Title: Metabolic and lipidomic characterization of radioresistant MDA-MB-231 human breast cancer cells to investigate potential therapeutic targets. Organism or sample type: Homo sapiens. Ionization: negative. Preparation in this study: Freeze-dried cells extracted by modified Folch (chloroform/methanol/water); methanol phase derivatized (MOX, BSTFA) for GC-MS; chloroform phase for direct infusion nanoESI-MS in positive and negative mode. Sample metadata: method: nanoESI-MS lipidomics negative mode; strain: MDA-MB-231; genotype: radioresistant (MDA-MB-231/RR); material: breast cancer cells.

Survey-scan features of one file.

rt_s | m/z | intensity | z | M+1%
4 | 818.2 | 3.9e3 | - | -
4 | 719.6 | 3.9e3 | 1 | 56
4 | 1066.1 | 3.9e3 | - | -
4 | 1040.7 | 3.8e3 | - | -
4 | 630.6 | 3.1e3 | - | -
4 | 771.7 | 3.0e3 | - | -
4 | 629.8 | 2.8e3 | - | -
4 | 722.8 | 2.7e3 | - | -
4 | 615.8 | 5.4e3 | - | -
4 | 1066.0 | 3.6e3 | - | -
4 | 606.4 | 3.3e3 | - | -
4 | 1012.7 | 2.7e3 | 1 | 100
4 | 637.1 | 2.7e3 | - | -
4 | 1070.6 | 2.6e3 | 1 | 107
4 | 804.9 | 2.6e3 | - | -
5 | 809.4 | 4.7e3 | - | -
5 | 784.2 | 4.1e3 | - | -
5 | 722.6 | 3.7e3 | 1 | 64
5 | 1058.0 | 2.7e3 | - | -
5 | 510.4 | 2.6e3 | - | -
5 | 784.9 | 5.7e3 | - | -
5 | 600.7 | 2.9e3 | - | -
5 | 748.6 | 6.7e3 | - | -
5 | 764.5 | 3.6e3 | - | -
5 | 640.0 | 3.4e3 | - | -
5 | 591.0 | 3.2e3 | - | -
5 | 812.5 | 3.0e3 | - | -
5 | 1046.9 | 2.6e3 | - | -
5 | 759.7 | 6.6e3 | - | -
5 | 559.7 | 4.6e3 | - | -
5 | 550.2 | 4.6e3 | - | -
5 | 589.1 | 4.0e3 | - | -
5 | 632.5 | 3.4e3 | - | -
5 | 716.5 | 3.4e3 | - | -
5 | 835.0 | 3.1e3 | - | -
5 | 750.9 | 2.9e3 | - | -
5 | 1086.4 | 3.0e3 | - | -
5 | 631.5 | 2.8e3 | - | -
5 | 751.8 | 2.7e3 | - | -
5 | 866.6 | 2.7e3 | - | -
5 | 846.5 | 2.5e3 | - | -
5 | 556.9 | 5.2e3 | - | -
5 | 613.0 | 4.8e3 | - | -
5 | 511.0 | 4.3e3 | - | -
5 | 567.9 | 4.0e3 | - | -
5 | 615.1 | 4.2e3 | - | -
5 | 1041.6 | 3.8e3 | - | -
5 | 599.9 | 3.3e3 | - | -
5 | 641.2 | 2.7e3 | - | -
5 | 1037.3 | 2.6e3 | - | -
6 | 750.5 | 4.7e3 | 1 | 57
6 | 835.9 | 3.7e3 | - | -
6 | 792.5 | 3.7e3 | - | -
6 | 551.2 | 3.6e3 | - | -
6 | 888.8 | 3.1e3 | - | -
6 | 833.3 | 4.1e3 | - | -
6 | 631.1 | 3.3e3 | - | -
6 | 533.1 | 3.2e3 | - | -
6 | 631.7 | 2.8e3 | - | -
6 | 607.7 | 5.2e3 | - | -
6 | 806.8 | 4.8e3 | - | -
6 | 509.4 | 4.7e3 | - | -
6 | 588.0 | 4.7e3 | - | -
6 | 551.0 | 4.4e3 | - | -
6 | 581.7 | 3.4e3 | - | -
6 | 810.7 | 3.3e3 | - | -
6 | 592.2 | 5.4e3 | - | -
6 | 579.1 | 4.4e3 | - | -
6 | 589.8 | 4.3e3 | - | -
6 | 790.1 | 4.2e3 | - | -
6 | 540.1 | 3.8e3 | - | -
6 | 720.5 | 2.6e3 | - | -
6 | 718.6 | 6.7e3 | 1 | 65
6 | 761.6 | 5.9e3 | - | -
6 | 626.2 | 3.1e3 | - | -
6 | 911.6 | 3.1e3 | - | -
6 | 575.5 | 2.8e3 | - | -
6 | 523.2 | 2.6e3 | - | -
6 | 818.4 | 5.5e3 | - | -
6 | 809.8 | 4.1e3 | - | -
6 | 1062.1 | 3.1e3 | - | -
6 | 1087.6 | 3.1e3 | - | -
6 | 1035.4 | 2.7e3 | - | -
6 | 806.8 | 4.3e3 | - | -
6 | 766.6 | 4.0e3 | - | -
6 | 1042.6 | 3.2e3 | - | -
6 | 716.7 | 2.8e3 | - | -
6 | 1061.7 | 2.5e3 | - | -
7 | 760.8 | 6.6e3 | - | -
7 | 863.6 | 5.5e3 | 1 | 69
7 | 595.5 | 5.0e3 | - | -
7 | 633.2 | 3.8e3 | - | -
7 | 642.1 | 3.3e3 | - | -
7 | 1067.2 | 3.2e3 | - | -
7 | 832.1 | 2.8e3 | - | -
7 | 837.4 | 2.8e3 | - | -
7 | 884.5 | 2.8e3 | - | -
7 | 761.4 | 6.8e3 | - | -
7 | 612.3 | 6.1e3 | - | -
7 | 835.6 | 4.8e3 | - | -
7 | 888.7 | 4.7e3 | 1 | 56
7 | 693.7 | 3.3e3 | - | -
7 | 819.7 | 3.2e3 | - | -
7 | 866.4 | 2.6e3 | - | -
7 | 601.1 | 2.5e3 | - | -
7 | 1088.4 | 3.4e3 | - | -
7 | 757.5 | 3.3e3 | - | -
7 | 591.4 | 3.3e3 | - | -
7 | 784.1 | 4.7e3 | - | -
7 | 775.6 | 4.5e3 | 1 | 77
7 | 751.5 | 3.2e3 | 1 | 47
7 | 811.3 | 2.6e3 | - | -
7 | 805.8 | 4.5e3 | - | -
7 | 844.5 | 3.5e3 | 1 | 50
7 | 1084.9 | 3.1e3 | - | -
7 | 1043.7 | 2.7e3 | 1 | 81
7 | 742.6 | 2.7e3 | - | -
7 | 533.9 | 2.6e3 | - | -
7 | 1055.3 | 2.6e3 | - | -
7 | 863.7 | 5.9e3 | - | -
7 | 509.1 | 5.2e3 | - | -
7 | 835.6 | 4.5e3 | - | -
7 | 873.7 | 3.0e3 | - | -
7 | 790.9 | 2.9e3 | - | -
7 | 623.2 | 2.8e3 | - | -
7 | 1038.8 | 2.7e3 | - | -
7 | 777.6 | 2.6e3 | - | -
7 | 694.5 | 2.6e3 | - | -
7 | 551.2 | 3.8e3 | - | -
7 | 617.3 | 3.6e3 | 1 | 53
7 | 746.8 | 3.3e3 | - | -
7 | 807.3 | 6.5e3 | - | -
7 | 561.2 | 6.0e3 | - | -
7 | 582.1 | 5.1e3 | - | -
7 | 539.8 | 4.0e3 | - | -
7 | 833.9 | 3.6e3 | - | -
7 | 556.7 | 3.6e3 | - | -
7 | 838.5 | 3.4e3 | - | -
7 | 830.5 | 3.1e3 | - | -
7 | 783.4 | 2.9e3 | - | -
7 | 889.6 | 2.8e3 | - | -
7 | 1042.6 | 2.8e3 | - | -
7 | 764.8 | 2.8e3 | - | -
7 | 1071.6 | 2.6e3 | - | -
8 | 1040.6 | 4.2e3 | - | -
8 | 511.0 | 4.0e3 | - | -
8 | 600.5 | 3.2e3 | - | -
8 | 557.7 | 3.0e3 | - | -
8 | 775.9 | 2.7e3 | - | -
8 | 558.7 | 6.4e3 | - | -
8 | 836.5 | 4.2e3 | 1 | 67
8 | 819.4 | 4.1e3 | - | -
8 | 1065.6 | 3.8e3 | - | -
8 | 1063.6 | 3.5e3 | - | -
8 | 640.1 | 3.3e3 | - | -
8 | 599.9 | 2.9e3 | - | -
8 | 535.8 | 6.9e3 | - | -
8 | 583.2 | 6.8e3 | - | -
8 | 608.3 | 6.4e3 | - | -
8 | 758.2 | 6.1e3 | - | -
8 | 805.5 | 5.0e3 | - | -
8 | 719.8 | 4.6e3 | - | -
8 | 783.9 | 3.8e3 | - | -
8 | 766.7 | 3.0e3 | - | -
8 | 512.3 | 2.8e3 | - | -
8 | 534.4 | 4.4e3 | - | -
8 | 1041.6 | 4.1e3 | - | -
8 | 534.1 | 3.7e3 | - | -
8 | 567.5 | 3.5e3 | - | -
8 | 577.3 | 3.4e3 | - | -
8 | 767.7 | 3.3e3 | - | -
8 | 582.6 | 6.7e3 | - | -
8 | 808.1 | 6.6e3 | - | -
8 | 568.6 | 4.2e3 | - | -
8 | 606.1 | 3.3e3 | - | -
8 | 640.6 | 2.6e3 | - | -
8 | 606.4 | 5.3e3 | - | -
8 | 810.3 | 4.9e3 | - | -
8 | 762.4 | 4.2e3 | 1 | 63
8 | 600.1 | 4.1e3 | - | -
8 | 589.0 | 3.9e3 | - | -
8 | 618.2 | 3.8e3 | 1 | 46
8 | 744.6 | 3.1e3 | - | -
8 | 745.6 | 3.1e3 | - | -
8 | 583.6 | 5.8e3 | - | -
8 | 567.1 | 5.2e3 | - | -
8 | 613.4 | 4.3e3 | - | -
8 | 746.6 | 3.4e3 | - | -
8 | 764.5 | 3.2e3 | - | -
8 | 604.9 | 2.7e3 | - | -
8 | 1087.2 | 2.6e3 | - | -
8 | 568.2 | 5.7e3 | 1 | 46
8 | 749.5 | 3.5e3 | - | -
8 | 540.3 | 3.3e3 | - | -
8 | 626.2 | 3.2e3 | - | -
8 | 510.2 | 3.0e3 | - | -
8 | 600.6 | 2.9e3 | - | -
8 | 1014.7 | 2.8e3 | - | -
8 | 1044.7 | 2.7e3 | - | -
9 | 808.8 | 6.7e3 | - | -
